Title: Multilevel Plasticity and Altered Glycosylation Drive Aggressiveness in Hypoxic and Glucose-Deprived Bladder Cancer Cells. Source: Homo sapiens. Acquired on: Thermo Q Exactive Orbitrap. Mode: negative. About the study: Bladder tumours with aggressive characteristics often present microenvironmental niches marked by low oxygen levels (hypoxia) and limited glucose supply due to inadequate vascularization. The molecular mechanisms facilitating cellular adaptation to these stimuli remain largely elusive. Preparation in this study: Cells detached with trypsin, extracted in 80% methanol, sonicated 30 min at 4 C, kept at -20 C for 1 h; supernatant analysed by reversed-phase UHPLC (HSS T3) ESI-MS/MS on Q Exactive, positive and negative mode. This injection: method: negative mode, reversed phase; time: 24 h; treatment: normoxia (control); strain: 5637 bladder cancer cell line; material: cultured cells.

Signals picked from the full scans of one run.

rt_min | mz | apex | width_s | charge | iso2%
15.58 | 326.9044 | 3.0e6 | 10 | 1 | -
15.58 | 188.9330 | 1.6e6 | 10 | - | -
15.58 | 126.9785 | 1.3e6 | 5 | - | -
15.58 | 233.9618 | 1.3e6 | 6 | - | -
15.58 | 235.9596 | 8.1e5 | 7 | - | -
15.58 | 150.9624 | 7.1e5 | 5 | - | -
15.60 | 148.9667 | 1.2e6 | 10 | - | -
15.60 | 472.8352 | 9.4e5 | 9 | - | -
15.60 | 534.8060 | 7.5e5 | 7 | - | -
15.60 | 203.9368 | 7.3e5 | 14 | - | -
15.62 | 152.9780 | 3.4e7 | 8 | 1 | 30
15.62 | 308.8649 | 4.4e6 | 18 | 1 | -
15.62 | 108.9878 | 1.3e6 | 8 | - | -
15.62 | 124.9828 | 1.1e6 | 6 | - | -
15.62 | 466.8179 | 6.5e5 | 14 | - | -
15.66 | 178.9775 | 1.9e8 | 21 | 1 | 15
15.66 | 206.9728 | 2.2e7 | 15 | 1 | 1
15.66 | 228.9606 | 1.3e7 | 17 | 1 | 23
15.66 | 134.8646 | 8.9e6 | 8 | - | -
15.66 | 132.8671 | 8.6e6 | 9 | - | -
15.66 | 134.9873 | 4.4e6 | 21 | - | -
15.66 | 210.9622 | 3.9e6 | 13 | - | -
15.66 | 256.9558 | 3.2e6 | 18 | - | -
15.66 | 106.9921 | 3.0e6 | 23 | - | -
15.66 | 136.8624 | 2.5e6 | 9 | - | -
15.66 | 306.9456 | 1.8e6 | 8 | - | -
15.66 | 182.9544 | 1.4e6 | 17 | - | -
15.66 | 210.9498 | 1.2e6 | 17 | - | -
15.66 | 334.9406 | 9.1e5 | 9 | - | -
15.66 | 182.9668 | 8.7e5 | 11 | - | -
15.68 | 150.9823 | 5.7e7 | 22 | 1 | 1
15.68 | 217.9889 | 9.0e6 | 13 | 1 | 5
15.68 | 252.9466 | 1.9e6 | 15 | - | -
15.68 | 238.9575 | 1.6e6 | 15 | - | -
15.68 | 122.9872 | 1.5e6 | 11 | - | -
15.68 | 318.8964 | 1.4e6 | 11 | - | -
15.68 | 200.9653 | 9.7e5 | 13 | - | -
15.68 | 298.8360 | 7.9e5 | 21 | 1 | 31
15.68 | 380.8668 | 7.1e5 | 15 | - | -
15.70 | 189.9937 | 4.6e6 | 11 | 1 | 16
15.70 | 280.9414 | 8.0e5 | 18 | - | -
15.72 | 278.9035 | 8.5e5 | 19 | - | -
15.75 | 250.9083 | 3.5e6 | 19 | 1 | -
15.75 | 146.9653 | 1.5e6 | 12 | - | -
15.77 | 167.9727 | 1.2e6 | 34 | - | -
15.77 | 168.9486 | 9.4e5 | 19 | - | -
15.79 | 225.0019 | 8.0e5 | 23 | - | -
15.85 | 195.9679 | 3.6e6 | 38 | - | -
15.90 | 239.9159 | 8.7e5 | 29 | - | -
15.92 | 295.9063 | 1.0e6 | 43 | - | -
15.94 | 179.9359 | 3.3e6 | 10 | 1 | -
15.94 | 267.9113 | 2.2e6 | 30 | - | -
16.00 | 278.8541 | 2.0e6 | 39 | - | -
16.00 | 324.8595 | 1.1e6 | 46 | 1 | -
16.00 | 156.9388 | 8.5e5 | 50 | - | -
16.09 | 213.8878 | 1.9e6 | 41 | - | -
16.18 | 241.8832 | 8.3e5 | 67 | - | -
16.95 | 174.9559 | 8.0e6 | 28 | - | -
17.83 | 174.9559 | 9.0e6 | 53 | - | -
17.90 | 174.9558 | 9.0e6 | 7 | - | -
